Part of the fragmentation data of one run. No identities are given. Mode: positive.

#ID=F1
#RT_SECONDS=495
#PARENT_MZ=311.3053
81.0305 : 36
97.0986 : 26
149.1274 : 28
153.1260 : 34
183.1373 : 27
184.8849 : 28
200.1311 : 37
245.1288 : 30
253.2604 : 26
268.3006 : 37
294.2077 : 28
294.2521 : 36
294.2828 : 46
311.3057 : 100

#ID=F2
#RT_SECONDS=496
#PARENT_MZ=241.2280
124.1162 : 50
150.1273 : 54
163.0442 : 46
167.1828 : 62
171.0637 : 65
172.0950 : 64
183.1107 : 33
183.7894 : 5
188.0536 : 21
191.9010 : 5
205.1665 : 61
224.0440 : 37
226.1410 : 57
241.2255 : 100

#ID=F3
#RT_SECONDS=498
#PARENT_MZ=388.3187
174.9311 : 18
184.8890 : 18
187.0378 : 34
198.1925 : 22
255.8490 : 21
297.1515 : 17
341.1647 : 19
341.7856 : 27
342.3067 : 21
342.7824 : 21
349.2729 : 19
359.1323 : 18
386.3226 : 25
388.3172 : 100

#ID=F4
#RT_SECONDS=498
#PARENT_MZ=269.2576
87.0465 : 39
101.0606 : 55
132.9851 : 32
167.0541 : 43
167.1389 : 31
186.1253 : 48
191.1744 : 36
211.1411 : 44
223.2054 : 36
223.2262 : 32
225.1940 : 37
226.2574 : 34
253.1404 : 50
269.2556 : 100

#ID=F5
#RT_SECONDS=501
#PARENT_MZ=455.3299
161.0307 : 11
166.0264 : 9
202.1005 : 12
224.0717 : 13
254.0945 : 13
293.2379 : 10
350.3521 : 11
362.3390 : 10
373.1974 : 12
390.2134 : 10
408.4161 : 9
412.9730 : 10
453.3922 : 13
455.3285 : 100

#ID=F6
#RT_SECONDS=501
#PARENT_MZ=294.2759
99.0788 : 26
133.1262 : 3
151.1434 : 31
182.0720 : 26
201.1745 : 25
220.1033 : 20
226.9485 : 31
233.1223 : 37
247.2451 : 29
294.2740 : 100

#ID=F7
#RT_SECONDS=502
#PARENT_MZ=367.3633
96.9215 : 84
97.1008 : 77
168.1671 : 56
173.0412 : 58
184.8901 : 70
225.1987 : 76
239.2481 : 59
254.1048 : 100
281.2225 : 57
329.2409 : 63
341.2239 : 64
365.1305 : 77
365.3382 : 92
367.3686 : 77

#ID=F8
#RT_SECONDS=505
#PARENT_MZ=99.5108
78.9940 : 70
88.0038 : 100
97.0276 : 69

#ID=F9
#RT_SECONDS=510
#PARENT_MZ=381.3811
95.0874 : 79
101.0346 : 63
162.9120 : 52
186.1145 : 55
196.1295 : 63
210.2234 : 57
250.2071 : 54
278.1794 : 56
296.1071 : 52
320.1873 : 58
336.3601 : 57
338.3400 : 100
379.3638 : 87
381.3841 : 90

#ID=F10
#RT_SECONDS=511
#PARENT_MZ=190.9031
87.0428 : 95
111.0958 : 89
125.0703 : 100
130.0597 : 95
130.0847 : 74
130.1028 : 74
132.9851 : 77
146.0937 : 82
149.9290 : 56
172.0844 : 66
174.1011 : 87
181.8348 : 8
190.8996 : 42

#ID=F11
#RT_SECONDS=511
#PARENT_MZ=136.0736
109.8505 : 3
110.0589 : 17
117.9571 : 17
121.0870 : 28
136.0715 : 100

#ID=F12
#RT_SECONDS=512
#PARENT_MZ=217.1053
82.9427 : 23
133.9315 : 16
134.0696 : 15
135.0856 : 15
137.1070 : 14
145.0719 : 14
150.0786 : 16
157.0780 : 17
173.1111 : 19
174.1223 : 20
175.0838 : 20
188.0972 : 14
200.2019 : 19
217.1045 : 100

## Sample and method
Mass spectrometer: maXis
Method: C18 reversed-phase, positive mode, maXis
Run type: blank
Title: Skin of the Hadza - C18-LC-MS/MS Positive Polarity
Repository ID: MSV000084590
